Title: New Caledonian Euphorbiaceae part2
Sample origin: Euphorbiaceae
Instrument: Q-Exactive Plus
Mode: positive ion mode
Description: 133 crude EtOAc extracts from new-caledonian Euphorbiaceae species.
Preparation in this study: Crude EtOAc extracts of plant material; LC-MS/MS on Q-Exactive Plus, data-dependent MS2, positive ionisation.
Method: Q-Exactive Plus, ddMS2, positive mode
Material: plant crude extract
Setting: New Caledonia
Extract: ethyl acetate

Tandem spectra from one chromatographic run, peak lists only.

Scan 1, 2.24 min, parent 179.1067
    61.011;6.8
    93.070;11.8
    95.086;7.4
    105.070;9.5
    107.086;31.0
    109.101;9.4
    133.101;52.1
    134.956;22.4
    150.951;13.7
    152.967;6.3
    157.011;10.1
    161.096;25.9
    174.985;10.7
    179.107;100.0

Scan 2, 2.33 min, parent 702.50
    160.985;0.8
    223.934;0.7
    299.055;1.6
    410.868;1.0
    702.496;100.0

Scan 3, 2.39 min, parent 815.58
    64.208;6.0
    815.581;100.0

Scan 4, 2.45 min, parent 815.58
    65.889;1.0
    65.894;0.8
    65.897;0.8
    76.896;0.6
    172.156;0.7
    185.824;0.7
    244.202;0.7
    312.677;0.7
    342.191;0.7
    443.321;0.8
    785.729;0.8
    787.419;0.8
    815.580;100.0

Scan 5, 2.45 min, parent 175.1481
    55.055;4.8
    69.070;9.1
    81.070;22.0
    91.054;4.9
    93.070;7.8
    95.086;16.8
    105.070;31.6
    107.086;13.1
    119.086;70.3
    120.089;4.8
    125.002;3.7
    133.101;49.6
    147.117;19.9
    175.148;100.0

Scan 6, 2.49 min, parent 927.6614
    64.576;2.0
    927.661;100.0

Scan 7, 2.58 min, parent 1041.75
    1040.745;84.2
    1041.747;100.0

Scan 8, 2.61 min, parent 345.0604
    285.039;12.5
    313.034;100.0
    314.039;18.8
    315.013;11.7
    329.029;5.6
    330.036;93.5
    331.040;10.8
    345.060;74.1

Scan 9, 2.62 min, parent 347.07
    114.091;5.9
    286.042;11.4
    313.032;11.4
    314.037;100.0
    315.041;32.4
    316.016;13.1
    330.035;10.0
    331.040;95.5
    332.042;27.8
    347.066;22.1

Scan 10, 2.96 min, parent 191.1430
    71.050;19.7
    105.070;18.7
    107.086;44.0
    109.065;15.6
    109.101;66.2
    121.101;37.1
    131.085;38.7
    133.101;29.4
    135.080;54.6
    147.117;16.5
    149.096;15.4
    149.132;16.6
    173.132;49.4
    191.143;100.0

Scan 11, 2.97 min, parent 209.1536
    57.071;8.0
    109.065;100.0
    109.101;8.2
    123.081;12.6
    135.080;23.3
    151.112;15.8
    168.916;9.5
    173.132;8.5
    185.928;14.6
    185.965;7.2
    186.927;21.1
    191.143;26.8
    203.938;29.8
    209.153;9.7

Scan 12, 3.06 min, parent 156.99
    53.940;4.6
    74.938;13.1
    78.997;16.4
    92.948;4.7
    97.008;29.3
    106.992;95.9
    115.964;44.8
    116.005;5.4
    125.002;100.0
    126.955;5.8
    133.974;7.1

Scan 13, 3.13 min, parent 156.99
    74.938;12.7
    78.997;16.7
    97.008;29.3
    106.992;95.5
    115.964;41.4
    125.002;100.0
    126.955;5.8
    133.974;7.1

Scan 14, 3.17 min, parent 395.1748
    98.097;100.0
    182.154;17.0
    311.117;54.4

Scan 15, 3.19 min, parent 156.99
    74.938;11.8
    78.997;17.4
    92.948;4.1
    97.008;31.1
    106.992;96.4
    115.964;41.7
    125.003;100.0
    126.955;5.4
    133.974;7.4

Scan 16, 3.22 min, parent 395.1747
    98.097;100.0
    182.154;16.2
    311.117;51.7
    312.119;4.5

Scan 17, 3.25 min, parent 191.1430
    67.055;21.7
    71.050;42.4
    105.070;29.7
    107.086;100.0
    109.101;87.9
    121.101;81.5
    123.081;24.0
    131.085;49.2
    133.101;54.9
    135.080;28.8
    147.117;43.1
    149.132;29.4
    173.132;61.4
    191.143;98.9

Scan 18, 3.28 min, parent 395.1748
    98.097;100.0
    99.100;4.0
    182.154;15.6
    311.117;48.9
    312.120;5.6

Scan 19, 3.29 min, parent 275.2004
    69.070;22.8
    81.070;44.8
    91.054;39.0
    93.070;35.7
    95.086;31.5
    105.070;77.9
    107.086;32.5
    119.086;56.2
    121.101;24.6
    131.085;27.0
    133.101;100.0
    145.101;29.4
    147.117;66.4
    275.200;96.2

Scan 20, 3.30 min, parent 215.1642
    65.889;10.0
    69.070;18.8
    81.070;44.8
    83.086;10.7
    93.070;10.2
    95.086;78.5
    105.070;19.2
    119.085;29.7
    121.065;100.0
    133.101;32.4
    135.117;21.5
    137.132;18.9
    161.132;56.0
    179.143;10.0

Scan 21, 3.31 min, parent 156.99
    74.938;13.8
    78.997;16.4
    92.948;4.5
    97.008;30.1
    106.992;93.9
    115.964;46.6
    125.002;100.0
    126.955;5.4
    133.974;7.7

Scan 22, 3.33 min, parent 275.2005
    67.055;32.1
    79.055;29.8
    81.070;45.1
    91.055;50.8
    93.070;46.7
    95.086;30.3
    105.070;83.8
    107.086;37.1
    119.086;68.8
    121.101;26.8
    133.101;100.0
    145.101;29.3
    147.117;63.7
    275.200;70.2

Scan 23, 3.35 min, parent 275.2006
    67.055;25.7
    79.055;26.0
    81.070;42.3
    91.055;40.8
    93.070;34.7
    95.086;31.3
    105.070;73.2
    107.086;33.1
    119.086;75.7
    121.101;24.5
    131.085;24.0
    133.101;100.0
    147.117;60.4
    275.200;84.0

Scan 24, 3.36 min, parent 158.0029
    55.935;30.0
    72.938;4.8
    78.997;20.2
    88.969;4.7
    90.948;6.2
    97.008;26.2
    106.992;100.0
    107.951;5.0
    115.964;10.5
    117.960;6.7
    125.003;87.0
    128.951;36.9
    135.945;18.4
    146.961;8.4

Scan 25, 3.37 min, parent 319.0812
    64.885;15.8
    188.083;24.3
    199.188;4.9
    215.070;27.9
    228.042;9.5
    241.049;4.3
    243.065;90.1
    244.069;10.1
    273.075;10.4
    275.091;100.0
    276.095;10.2
    301.070;22.1

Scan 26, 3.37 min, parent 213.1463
    55.935;11.1
    65.889;4.8
    83.086;4.3
    88.076;100.0
    114.055;4.0
    141.000;5.2
    183.911;5.1
    190.924;4.1
    208.883;4.5
    213.145;91.5

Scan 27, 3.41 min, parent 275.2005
    67.055;35.6
    81.070;48.3
    91.055;42.4
    93.070;41.5
    95.086;41.8
    105.070;87.9
    107.086;37.5
    119.086;85.2
    121.101;32.7
    133.101;84.0
    145.101;30.8
    147.117;82.7
    159.117;35.9
    275.200;100.0

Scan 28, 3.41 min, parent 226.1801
    55.055;27.8
    67.055;24.6
    69.070;31.4
    81.070;71.4
    83.086;73.1
    93.070;26.0
    95.086;54.9
    97.065;20.9
    97.101;52.9
    107.086;44.9
    121.101;36.6
    163.148;55.2
    180.174;100.0
    226.180;29.8

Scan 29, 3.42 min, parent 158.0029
    55.935;26.3
    78.997;19.8
    88.969;4.7
    90.948;6.5
    97.008;26.5
    106.992;100.0
    107.950;5.2
    115.964;11.2
    117.959;7.6
    125.002;90.1
    128.951;36.3
    135.945;16.4
    146.961;8.9
    153.956;5.4

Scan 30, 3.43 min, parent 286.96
    61.011;4.6
    62.019;5.3
    63.000;86.6
    64.997;48.3
    65.888;6.6
    65.891;6.6
    98.984;100.0
    125.000;47.2
    160.976;37.3
    162.973;18.1
    207.875;5.8
    224.966;5.1
    263.905;4.8

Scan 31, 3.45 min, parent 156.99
    74.938;13.2
    78.997;17.2
    92.948;4.5
    97.008;30.8
    106.992;93.3
    115.964;44.7
    125.002;100.0
    126.955;4.5
    133.974;8.2

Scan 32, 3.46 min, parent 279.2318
    67.055;61.7
    69.070;29.6
    79.055;18.5
    81.070;100.0
    83.086;14.7
    93.070;29.1
    95.086;94.9
    107.086;27.6
    109.101;50.7
    121.101;34.4
    123.117;27.9
    135.117;26.5
    149.023;56.0
    261.221;17.1

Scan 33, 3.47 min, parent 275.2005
    64.054;81.2
    67.055;36.1
    79.055;23.8
    81.070;42.3
    91.055;61.1
    93.070;45.2
    95.086;39.8
    105.070;81.4
    107.086;38.5
    119.086;82.3
    121.101;31.9
    133.101;99.5
    147.117;94.2
    275.201;100.0

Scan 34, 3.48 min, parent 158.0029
    55.935;27.7
    72.938;4.7
    74.938;4.7
    78.997;20.7
    90.948;5.9
    97.008;24.5
    106.992;100.0
    107.951;5.1
    115.964;12.6
    117.960;8.4
    125.003;84.8
    128.951;35.3
    135.945;16.9
    146.961;7.4

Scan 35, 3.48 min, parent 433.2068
    55.055;6.2
    83.050;9.7
    111.044;22.7
    127.075;7.0
    155.070;100.0
    156.073;4.4
    173.081;18.8
    217.107;8.3

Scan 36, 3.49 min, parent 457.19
    64.011;25.7
    79.022;1.6
    87.965;1.3
    98.031;1.4
    114.091;1.6
    207.252;1.7
    397.062;1.5
    457.194;100.0

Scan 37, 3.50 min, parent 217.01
    61.011;13.0
    139.000;8.6
    157.011;100.0

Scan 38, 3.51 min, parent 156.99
    74.938;15.3
    78.997;16.7
    92.948;4.1
    97.008;29.1
    106.992;94.9
    115.964;49.8
    125.003;100.0
    126.955;5.3
    133.975;8.9

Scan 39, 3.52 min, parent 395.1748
    98.097;100.0
    182.153;17.5
    311.116;49.7
    312.118;6.2

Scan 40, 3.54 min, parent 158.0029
    55.935;28.3
    78.997;18.6
    90.948;6.6
    97.008;26.7
    106.992;100.0
    107.950;5.8
    114.972;4.4
    115.964;11.3
    117.959;8.0
    125.002;90.0
    128.951;34.5
    135.945;16.9
    146.961;8.9
    153.956;5.0

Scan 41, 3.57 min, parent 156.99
    74.938;15.4
    78.997;17.4
    92.948;4.8
    97.008;29.3
    106.992;96.4
    115.964;49.3
    125.002;100.0
    126.955;5.1
    133.974;7.6

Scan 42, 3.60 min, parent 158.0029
    55.935;25.5
    74.938;5.4
    78.997;19.7
    90.948;5.7
    97.008;26.0
    106.992;100.0
    107.951;5.2
    115.964;12.7
    117.960;8.1
    125.003;87.7
    128.951;34.1
    135.945;17.5
    146.961;7.7
    153.956;4.9

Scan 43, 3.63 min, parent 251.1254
    61.011;7.9
    65.888;12.7
    65.891;8.3
    81.071;12.5
    93.070;9.9
    95.086;15.1
    97.102;6.8
    107.086;11.4
    121.065;6.9
    121.102;9.8
    135.117;9.3
    204.928;11.6
    233.154;8.6
    251.126;100.0

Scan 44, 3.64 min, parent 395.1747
    98.097;100.0
    99.100;4.1
    182.154;16.0
    311.116;50.7

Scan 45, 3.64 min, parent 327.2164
    55.055;29.2
    67.055;25.1
    81.070;32.6
    83.086;35.9
    93.070;28.5
    95.049;25.7
    95.086;20.4
    97.101;98.6
    107.086;36.9
    121.101;25.7
    123.080;86.8
    125.096;100.0
    189.112;24.4
    273.185;21.5

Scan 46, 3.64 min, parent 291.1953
    79.055;58.8
    81.070;89.8
    83.086;59.8
    93.070;55.4
    97.101;65.5
    107.086;66.8
    119.086;100.0
    123.081;70.9
    125.096;51.5
    135.081;53.3
    145.101;72.3
    147.080;81.4
    273.184;66.3
    291.195;88.4

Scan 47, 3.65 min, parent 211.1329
    67.055;22.1
    79.055;21.9
    81.034;100.0
    81.070;34.0
    83.050;42.6
    83.086;39.2
    91.055;32.9
    93.070;27.0
    95.050;37.0
    105.070;23.6
    119.086;29.0
    133.101;23.1
    147.117;22.6
    188.925;24.5

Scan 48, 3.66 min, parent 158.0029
    55.935;23.6
    74.938;4.9
    78.997;19.2
    88.969;4.3
    90.948;4.8
    97.008;25.6
    106.992;100.0
    107.951;5.4
    115.964;12.3
    117.960;8.5
    125.003;80.0
    128.951;32.9
    135.945;15.4
    146.961;8.0

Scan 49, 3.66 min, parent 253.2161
    55.055;43.1
    67.055;42.2
    69.070;100.0
    81.070;86.5
    83.086;80.3
    93.070;29.0
    95.086;87.7
    97.101;61.7
    107.086;31.4
    109.101;38.9
    121.101;46.3
    123.117;25.3
    133.101;33.7
    135.117;48.2

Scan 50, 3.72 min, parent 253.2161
    55.055;36.5
    67.055;32.8
    69.070;100.0
    81.070;60.7
    83.086;61.6
    93.070;28.5
    95.086;62.2
    97.102;42.1
    107.086;28.9
    109.101;36.2
    119.086;20.3
    121.101;36.6
    133.101;30.5
    135.117;32.0

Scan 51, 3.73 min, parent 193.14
    72.045;4.3
    100.076;7.8
    119.049;100.0
    120.053;16.7
    193.142;12.0

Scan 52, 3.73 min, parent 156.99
    74.938;16.6
    78.998;16.9
    92.949;5.1
    97.008;30.0
    106.992;95.2
    115.964;55.0
    125.003;100.0
    126.956;4.6
    133.975;10.0

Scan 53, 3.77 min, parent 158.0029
    55.935;22.7
    74.938;4.8
    78.997;20.5
    90.948;5.6
    97.008;26.3
    106.992;100.0
    107.951;4.7
    115.964;13.9
    117.960;9.1
    125.002;86.8
    128.951;29.5
    135.945;16.4
    146.961;7.7
    153.956;4.4

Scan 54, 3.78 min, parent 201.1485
    57.034;26.8
    57.071;100.0
    67.055;7.5
    89.060;12.2
    103.076;6.9
    109.101;9.8
    127.112;17.7
    145.101;4.1
    145.122;9.5
    155.974;4.7
    159.116;4.0
    201.149;13.3

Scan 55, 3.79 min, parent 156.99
    74.938;19.2
    78.997;17.1
    92.948;5.8
    97.008;30.9
    106.992;98.1
    115.964;65.0
    125.003;100.0
    126.955;4.4
    133.975;11.3

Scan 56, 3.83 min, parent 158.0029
    55.935;24.3
    74.938;5.6
    78.997;19.9
    88.969;4.8
    90.948;5.9
    97.008;26.6
    106.992;100.0
    107.951;5.4
    115.964;14.2
    117.960;9.4
    125.003;91.5
    128.951;29.7
    135.945;14.9
    146.961;7.8

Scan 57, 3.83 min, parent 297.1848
    93.070;9.7
    95.086;5.2
    107.086;9.8
    119.086;8.9
    131.086;9.1
    145.101;100.0
    195.116;21.2
    209.132;11.1
    236.156;34.2
    236.983;8.0
    237.162;13.0
    251.179;32.9
    282.161;38.1
    297.185;44.3

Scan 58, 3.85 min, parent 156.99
    74.938;18.3
    78.997;16.5
    92.948;5.8
    97.008;32.5
    106.992;95.3
    115.964;60.3
    125.003;100.0
    126.955;4.0
    133.975;10.4

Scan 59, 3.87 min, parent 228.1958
    55.055;23.5
    57.070;7.9
    67.055;34.7
    69.070;25.0
    81.070;43.9
    83.086;42.8
    93.070;8.9
    95.086;100.0
    97.101;23.0
    109.101;59.9
    133.101;13.7
    142.950;8.5
    175.148;22.0
    212.065;29.2

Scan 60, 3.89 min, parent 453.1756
    55.055;8.6
    64.016;4.1
    83.050;15.9
    111.044;21.4
    127.075;8.0
    149.023;34.4
    155.070;92.7
    156.073;4.9
    193.049;100.0
    194.053;6.8
    237.076;31.8
    255.086;14.8
    281.102;21.6

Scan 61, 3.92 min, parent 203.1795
    81.070;23.7
    84.960;41.9
    93.070;15.4
    95.086;56.5
    105.070;30.7
    107.086;31.8
    109.101;44.4
    119.086;49.4
    121.101;18.6
    133.101;32.5
    147.117;53.7
    161.132;25.0
    175.148;22.2
    203.179;100.0

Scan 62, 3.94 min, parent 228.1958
    55.055;20.8
    67.055;37.0
    69.070;21.2
    81.070;39.2
    83.086;42.4
    93.070;9.8
    95.086;100.0
    97.101;22.5
    109.101;65.9
    119.085;11.5
    123.117;8.8
    133.101;13.4
    175.148;19.3
    212.065;9.1

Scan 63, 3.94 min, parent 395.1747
    98.097;100.0
    182.154;13.7
    311.117;49.2
    312.120;4.7

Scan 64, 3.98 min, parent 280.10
    149.023;20.1
    201.046;30.5
    202.050;6.0
    219.057;86.4
    220.060;16.7
    234.951;4.8
    280.096;100.0

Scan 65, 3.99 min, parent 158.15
    55.935;25.7
    78.997;20.2
    90.948;5.7
    97.008;28.6
    102.092;8.4
    106.992;100.0
    107.951;5.1
    117.960;10.6
    125.003;88.3
    128.951;32.7
    135.945;16.0
    146.961;8.5
    153.956;4.5
    158.154;19.0

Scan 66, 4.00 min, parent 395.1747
    98.097;100.0
    182.153;18.1
    311.117;51.9
    312.121;4.0

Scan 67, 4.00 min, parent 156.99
    74.938;19.0
    78.997;17.4
    92.948;6.0
    97.008;30.3
    102.092;5.2
    106.992;95.2
    115.964;62.5
    125.003;100.0
    126.955;4.3
    133.975;10.0

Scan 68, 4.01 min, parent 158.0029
    55.935;20.6
    74.938;5.8
    78.997;19.4
    90.948;4.5
    97.008;24.4
    102.092;7.2
    106.992;100.0
    107.951;4.8
    115.964;13.9
    117.960;10.1
    125.003;80.9
    128.951;28.1
    135.945;13.9
    146.961;6.6

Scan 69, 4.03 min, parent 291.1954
    57.034;31.2
    67.055;27.7
    79.055;35.7
    81.070;51.1
    93.070;29.5
    105.070;29.3
    107.086;31.8
    109.065;46.5
    117.070;30.6
    119.086;46.5
    131.085;35.9
    135.080;100.0
    145.101;43.8
    147.080;39.4

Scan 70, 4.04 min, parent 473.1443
    63.940;10.2
    149.023;100.0
    150.027;6.0
    175.039;14.0
    193.049;49.3
    219.064;4.8
    341.065;49.0
    342.069;6.8
    359.075;27.6
    385.091;51.6
    386.094;8.6
    429.117;22.0
    430.121;4.2
    473.143;6.0

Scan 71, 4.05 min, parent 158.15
    55.935;26.8
    78.997;19.4
    90.948;5.2
    97.008;28.2
    102.092;6.4
    106.992;100.0
    107.951;4.8
    117.960;12.2
    125.003;94.8
    128.951;33.4
    135.945;16.2
    146.961;9.1
    153.956;5.0
    158.154;14.4

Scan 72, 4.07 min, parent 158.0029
    55.935;20.6
    74.938;5.9
    78.997;21.2
    90.948;4.4
    97.008;28.1
    102.092;5.4
    106.992;100.0
    107.951;4.4
    115.964;15.1
    117.960;10.6
    125.002;88.4
    128.951;28.0
    135.945;13.9
    146.961;7.0

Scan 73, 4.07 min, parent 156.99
    74.938;18.3
    78.997;17.0
    92.948;5.4
    97.008;28.8
    106.992;94.4
    115.964;61.8
    125.002;100.0
    133.975;11.0

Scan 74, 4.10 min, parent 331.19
    57.070;4.3
    61.011;4.5
    63.895;100.0
    98.031;4.8
    252.124;4.8
    285.853;26.1
    303.864;5.5
    331.186;19.6

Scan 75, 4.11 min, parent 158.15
    55.935;25.1
    78.997;20.6
    90.948;5.3
    97.008;28.1
    102.092;5.8
    106.992;100.0
    107.951;5.4
    117.960;11.7
    125.003;88.6
    128.951;32.6
    135.945;16.5
    146.961;8.0
    153.956;4.4
    158.154;11.3

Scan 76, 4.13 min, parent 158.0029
    55.935;21.3
    74.938;6.4
    78.997;20.9
    90.948;5.3
    97.008;26.1
    102.092;5.4
    106.992;100.0
    107.951;4.2
    115.964;15.6
    117.960;10.6
    125.003;88.3
    128.951;28.1
    135.945;13.6
    146.961;6.3

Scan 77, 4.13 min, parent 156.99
    74.938;19.9
    78.997;18.1
    92.948;6.4
    97.008;28.5
    106.992;93.5
    115.964;63.0
    125.003;100.0
    133.975;10.0

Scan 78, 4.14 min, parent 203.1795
    81.070;18.6
    84.960;14.9
    93.070;13.7
    95.086;59.8
    105.070;17.6
    107.086;32.9
    109.101;35.8
    119.086;15.6
    121.101;20.1
    133.101;19.8
    147.117;39.9
    161.132;17.1
    175.148;8.9
    203.179;100.0

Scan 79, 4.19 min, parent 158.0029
    55.935;20.1
    74.938;6.7
    78.997;19.6
    90.948;4.1
    97.008;26.6
    102.092;4.5
    106.992;100.0
    107.951;4.1
    115.964;17.1
    117.960;11.4
    125.003;88.2
    128.951;25.4
    135.945;12.6
    146.961;6.3

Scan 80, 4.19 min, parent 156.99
    74.938;20.9
    78.997;17.8
    92.948;7.2
    97.008;28.4
    106.992;93.5
    115.964;73.5
    125.003;100.0
    133.975;11.4

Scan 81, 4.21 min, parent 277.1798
    67.055;5.5
    81.070;12.0
    93.070;7.2
    95.086;5.7
    107.086;5.8
    109.065;8.4
    111.044;10.3
    119.085;5.1
    121.101;5.9
    135.117;6.1
    137.060;100.0
    138.063;5.3
    147.117;5.4
    161.096;5.7

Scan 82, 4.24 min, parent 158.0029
    55.935;19.2
    74.938;6.8
    78.997;20.3
    90.948;4.8
    97.008;25.3
    106.992;100.0
    107.951;4.3
    115.964;17.5
    117.960;11.9
    125.003;85.8
    128.951;26.8
    135.945;13.1
    146.961;6.2

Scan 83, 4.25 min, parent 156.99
    74.938;23.4
    78.997;17.1
    92.948;7.2
    97.008;31.3
    106.992;94.3
    115.964;77.7
    125.003;100.0
    133.975;12.5

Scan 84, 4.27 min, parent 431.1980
    195.091;7.4
    220.087;100.0
    221.089;9.0
    237.113;18.8
    313.144;45.5
    314.148;6.3
    431.197;72.5

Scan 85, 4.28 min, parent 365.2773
    65.882;4.1
    65.888;5.4
    65.891;4.7
    81.070;4.4
    126.053;86.0
    240.232;84.0
    241.235;4.5
    262.214;42.4
    307.272;100.0
    308.274;5.6
    365.277;4.8

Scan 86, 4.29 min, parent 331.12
    107.050;32.7
    191.070;100.0
    192.073;8.2
    195.065;72.9
    254.094;7.8
    257.117;83.1
    258.119;9.1
    270.090;12.3
    285.112;12.6
    285.853;8.4

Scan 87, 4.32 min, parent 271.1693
    55.055;5.3
    57.071;6.1
    58.066;7.9
    67.055;5.1
    79.055;4.9
    104.071;11.7
    117.070;6.1
    135.080;5.6
    159.080;100.0
    160.084;7.2
    169.101;6.4
    173.096;8.9
    185.096;11.1
    271.169;73.1

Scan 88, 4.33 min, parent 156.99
    74.938;21.5
    78.998;17.2
    92.948;6.7
    97.008;29.9
    106.992;93.1
    115.964;70.6
    125.003;100.0
    133.975;11.6

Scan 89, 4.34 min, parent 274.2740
    55.055;5.4
    79.022;9.4
    81.070;7.1
    88.076;10.4
    95.086;7.1
    105.070;11.3
    106.087;9.2
    119.086;12.3
    131.085;7.1
    133.101;11.2
    145.101;7.2
    147.117;10.7
    256.263;8.6
    274.274;100.0

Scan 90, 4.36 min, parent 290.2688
    56.050;8.3
    58.066;11.9
    65.099;8.5
    71.086;7.4
    74.060;20.9
    81.070;7.0
    88.076;13.2
    118.086;9.3
    119.085;7.9
    122.081;19.2
    135.080;8.8
    147.080;8.4
    242.247;100.0
    290.269;82.8

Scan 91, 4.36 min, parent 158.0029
    55.935;19.1
    74.938;7.5
    78.997;19.8
    90.948;4.4
    97.008;27.3
    106.992;100.0
    107.951;4.1
    115.964;17.2
    117.960;12.2
    125.003;89.5
    128.951;23.3
    135.945;12.1
    146.961;5.6
